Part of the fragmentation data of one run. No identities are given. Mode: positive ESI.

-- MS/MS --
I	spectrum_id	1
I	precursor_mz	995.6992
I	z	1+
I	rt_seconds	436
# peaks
	89.061 <11>
	117.092 <11>
	995.699 <999>

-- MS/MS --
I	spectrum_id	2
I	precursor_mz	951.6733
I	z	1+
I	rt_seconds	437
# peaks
	89.061 <12>
	951.673 <999>

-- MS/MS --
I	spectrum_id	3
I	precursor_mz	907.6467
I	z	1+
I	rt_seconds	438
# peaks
	89.061 <9>
	133.087 <11>
	907.647 <999>

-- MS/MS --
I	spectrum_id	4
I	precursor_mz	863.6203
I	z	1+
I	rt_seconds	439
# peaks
	89.060 <20>
	133.088 <11>
	863.621 <999>

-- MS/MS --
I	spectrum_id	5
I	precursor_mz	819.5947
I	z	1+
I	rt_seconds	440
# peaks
	81.071 <5>
	87.045 <13>
	89.060 <21>
	95.087 <5>
	117.092 <12>
	133.087 <16>
	269.251 <13>
	283.266 <5>
	819.595 <999>

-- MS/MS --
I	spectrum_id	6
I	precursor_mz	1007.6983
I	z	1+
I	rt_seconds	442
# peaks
	83.087 <6>
	89.061 <8>
	283.268 <8>
	1007.699 <999>

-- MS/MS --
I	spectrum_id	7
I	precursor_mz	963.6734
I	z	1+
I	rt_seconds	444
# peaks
	89.061 <18>
	283.267 <13>
	809.521 <14>
	963.673 <999>

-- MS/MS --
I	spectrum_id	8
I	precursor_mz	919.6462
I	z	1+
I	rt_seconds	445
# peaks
	87.045 <6>
	89.061 <25>
	117.093 <6>
	133.087 <13>
	164.922 <6>
	283.265 <10>
	765.490 <7>
	919.647 <999>

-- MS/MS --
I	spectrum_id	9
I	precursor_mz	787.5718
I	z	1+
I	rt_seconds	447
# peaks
	87.045 <12>
	89.056 <5>
	89.060 <35>
	95.087 <8>
	99.081 <5>
	115.077 <5>
	117.092 <10>
	133.088 <23>
	177.113 <10>
	283.265 <7>
	307.265 <8>
	774.714 <6>
	787.568 <999>

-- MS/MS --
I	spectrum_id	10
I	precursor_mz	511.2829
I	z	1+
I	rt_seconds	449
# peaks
	142.938 <999>
	144.935 <39>
	254.287 <23>

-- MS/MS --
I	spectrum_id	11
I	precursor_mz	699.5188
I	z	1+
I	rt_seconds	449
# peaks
	81.071 <9>
	83.086 <9>
	85.102 <10>
	87.045 <30>
	89.060 <93>
	95.087 <12>
	109.102 <12>
	116.997 <8>
	117.092 <13>
	130.919 <9>
	133.088 <53>
	142.940 <16>
	177.114 <16>
	255.235 <10>
	281.252 <9>
	283.268 <50>
	307.266 <17>
	309.283 <13>
	362.184 <8>
	545.352 <12>
	621.225 <11>
	656.098 <10>
	699.516 <999>

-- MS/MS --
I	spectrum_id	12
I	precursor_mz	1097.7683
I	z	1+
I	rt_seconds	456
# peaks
	251.315 <5>
	599.802 <5>
	661.835 <5>
	967.036 <6>
	1097.767 <999>

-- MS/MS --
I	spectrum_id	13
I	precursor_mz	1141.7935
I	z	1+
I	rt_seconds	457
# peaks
	81.071 <8>
	89.061 <9>
	278.095 <10>
	397.690 <12>
	466.959 <10>
	700.377 <10>
	1141.794 <999>

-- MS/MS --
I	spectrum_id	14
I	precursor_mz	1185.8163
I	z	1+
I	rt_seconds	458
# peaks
	89.060 <24>
	133.087 <12>
	135.118 <13>
	175.882 <14>
	189.009 <12>
	281.249 <81>
	283.265 <15>
	309.280 <28>
	339.259 <12>
	386.410 <14>
	540.763 <15>
	546.031 <14>
	550.061 <16>
	599.455 <13>
	603.245 <14>
	693.519 <13>
	930.586 <17>
	1185.820 <999>

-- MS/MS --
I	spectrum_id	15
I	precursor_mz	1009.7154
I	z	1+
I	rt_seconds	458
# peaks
	1009.715 <999>

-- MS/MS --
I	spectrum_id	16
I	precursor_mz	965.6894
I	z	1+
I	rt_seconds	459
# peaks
	965.689 <999>

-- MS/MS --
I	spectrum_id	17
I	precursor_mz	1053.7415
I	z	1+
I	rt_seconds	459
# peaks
	89.061 <6>
	164.921 <8>
	1053.742 <999>

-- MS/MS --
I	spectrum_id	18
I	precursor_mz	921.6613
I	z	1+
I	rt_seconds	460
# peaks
	89.061 <11>
	921.662 <999>

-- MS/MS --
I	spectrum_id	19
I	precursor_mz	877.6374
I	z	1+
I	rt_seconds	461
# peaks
	89.060 <16>
	133.087 <8>
	241.219 <7>
	877.637 <999>

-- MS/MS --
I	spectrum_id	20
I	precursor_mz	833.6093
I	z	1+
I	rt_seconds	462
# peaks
	87.045 <10>
	89.060 <30>
	117.092 <11>
	133.087 <11>
	283.267 <10>
	833.610 <999>

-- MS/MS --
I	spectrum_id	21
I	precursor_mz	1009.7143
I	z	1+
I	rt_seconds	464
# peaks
	80.950 <9>
	87.045 <17>
	89.060 <92>
	103.898 <9>
	112.854 <10>
	128.011 <12>
	132.930 <10>
	133.087 <49>
	167.085 <10>
	355.657 <11>
	469.786 <12>
	496.548 <12>
	590.957 <11>
	729.452 <12>
	862.578 <16>
	893.425 <12>
	1009.716 <999>

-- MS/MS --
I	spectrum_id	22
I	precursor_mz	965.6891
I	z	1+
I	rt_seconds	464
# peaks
	80.949 <11>
	87.045 <13>
	89.060 <52>
	90.977 <51>
	101.072 <7>
	133.087 <29>
	158.966 <46>
	164.922 <12>
	177.114 <9>
	192.924 <6>
	216.926 <37>
	218.922 <16>
	226.951 <104>
	230.117 <7>
	352.900 <10>
	443.969 <8>
	648.887 <7>
	755.374 <7>
	762.466 <9>
	885.083 <29>
	898.597 <12>
	913.921 <8>
	916.615 <8>
	965.690 <999>

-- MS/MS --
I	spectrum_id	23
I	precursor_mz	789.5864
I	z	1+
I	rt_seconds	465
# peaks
	89.061 <13>
	90.977 <28>
	158.965 <28>
	216.923 <20>
	226.951 <34>
	627.069 <6>
	656.749 <5>
	669.405 <5>
	685.770 <6>
	700.101 <63>
	700.437 <66>
	700.769 <35>
	701.106 <8>
	714.791 <14>
	715.110 <20>
	715.459 <13>
	723.244 <6>
	744.130 <105>
	744.463 <140>
	744.797 <102>
	745.130 <53>
	745.457 <20>
	755.041 <15>
	755.545 <6>
	756.334 <6>
	756.527 <216>
	757.028 <184>
	757.531 <68>
	768.811 <75>
	769.142 <23>
	789.585 <999>

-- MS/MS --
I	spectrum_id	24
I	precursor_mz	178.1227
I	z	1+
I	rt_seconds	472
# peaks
	84.939 <31>
	84.960 <55>
	88.023 <32>
	88.970 <33>
	90.948 <80>
	91.056 <169>
	96.939 <59>
	97.992 <97>
	102.950 <66>
	111.970 <32>
	113.965 <639>
	114.950 <47>
	116.003 <44>
	116.974 <333>
	119.051 <533>
	120.054 <43>
	126.974 <53>
	128.953 <250>
	131.976 <329>
	132.959 <78>
	137.966 <60>
	138.980 <78>
	139.988 <119>
	140.953 <35>
	141.961 <75>
	142.969 <48>
	146.961 <160>
	147.046 <99>
	154.944 <34>
	155.936 <67>
	155.977 <474>
	156.974 <42>
	161.062 <35>
	169.980 <34>
	172.952 <143>
	178.125 <999>

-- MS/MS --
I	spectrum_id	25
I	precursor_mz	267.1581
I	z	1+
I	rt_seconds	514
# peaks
	84.961 <50>
	93.071 <53>
	95.087 <183>
	99.045 <70>
	125.097 <48>
	136.063 <94>
	173.097 <41>
	197.841 <46>
	209.119 <63>
	210.923 <63>
	215.025 <41>
	216.891 <496>
	217.894 <58>
	234.905 <214>
	243.891 <51>
	244.886 <999>
	245.890 <182>
	248.903 <55>
	249.149 <122>
	267.157 <570>

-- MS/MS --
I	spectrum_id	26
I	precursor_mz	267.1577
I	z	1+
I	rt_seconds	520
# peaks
	81.070 <60>
	84.960 <46>
	93.071 <51>
	99.045 <154>
	99.117 <49>
	107.086 <50>
	125.061 <45>
	129.915 <39>
	133.013 <42>
	139.114 <48>
	173.097 <45>
	209.119 <53>
	216.891 <470>
	226.877 <56>
	234.905 <296>
	244.885 <999>
	249.151 <84>
	267.161 <554>

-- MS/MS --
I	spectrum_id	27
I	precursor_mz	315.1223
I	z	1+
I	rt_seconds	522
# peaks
	105.035 <199>
	149.060 <999>
	150.063 <106>

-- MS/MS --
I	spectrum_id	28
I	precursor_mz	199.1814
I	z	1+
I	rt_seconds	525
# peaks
	81.071 <38>
	83.087 <42>
	84.961 <38>
	88.969 <184>
	90.949 <85>
	93.071 <36>
	95.050 <109>
	95.087 <31>
	97.102 <37>
	100.076 <217>
	107.087 <42>
	107.952 <83>
	109.102 <80>
	113.965 <84>
	114.949 <36>
	114.973 <76>
	123.045 <44>
	125.004 <90>
	125.962 <108>
	128.951 <999>
	131.976 <123>
	135.945 <339>
	137.965 <33>
	140.047 <337>
	146.961 <660>
	153.958 <217>
	155.072 <82>
	155.974 <159>
	156.984 <69>
	158.961 <333>
	176.983 <128>
	177.956 <140>
	177.981 <32>
	181.087 <43>
	194.943 <316>
	199.180 <336>

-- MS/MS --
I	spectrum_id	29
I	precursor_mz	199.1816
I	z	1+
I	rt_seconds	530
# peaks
	75.101 <35>
	83.087 <43>
	84.961 <32>
	88.969 <146>
	90.949 <35>
	93.071 <76>
	95.050 <135>
	95.087 <84>
	100.076 <262>
	107.086 <34>
	107.952 <115>
	109.102 <32>
	113.965 <36>
	114.973 <41>
	123.045 <40>
	125.004 <87>
	125.097 <44>
	125.963 <120>
	128.951 <999>
	131.976 <115>
	135.081 <34>
	135.945 <310>
	140.047 <313>
	146.961 <705>
	153.955 <199>
	155.071 <63>
	155.975 <170>
	158.004 <30>
	158.963 <317>
	159.971 <32>
	163.077 <32>
	176.983 <195>
	177.956 <190>
	181.088 <42>
	194.943 <321>
	199.181 <296>

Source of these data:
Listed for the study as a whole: Homo sapiens, environmental samples
MS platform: Orbitrap (Q-Exactive)
Study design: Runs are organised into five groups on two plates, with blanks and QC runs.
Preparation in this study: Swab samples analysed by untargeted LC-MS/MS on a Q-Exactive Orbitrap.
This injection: material: swab
Accession: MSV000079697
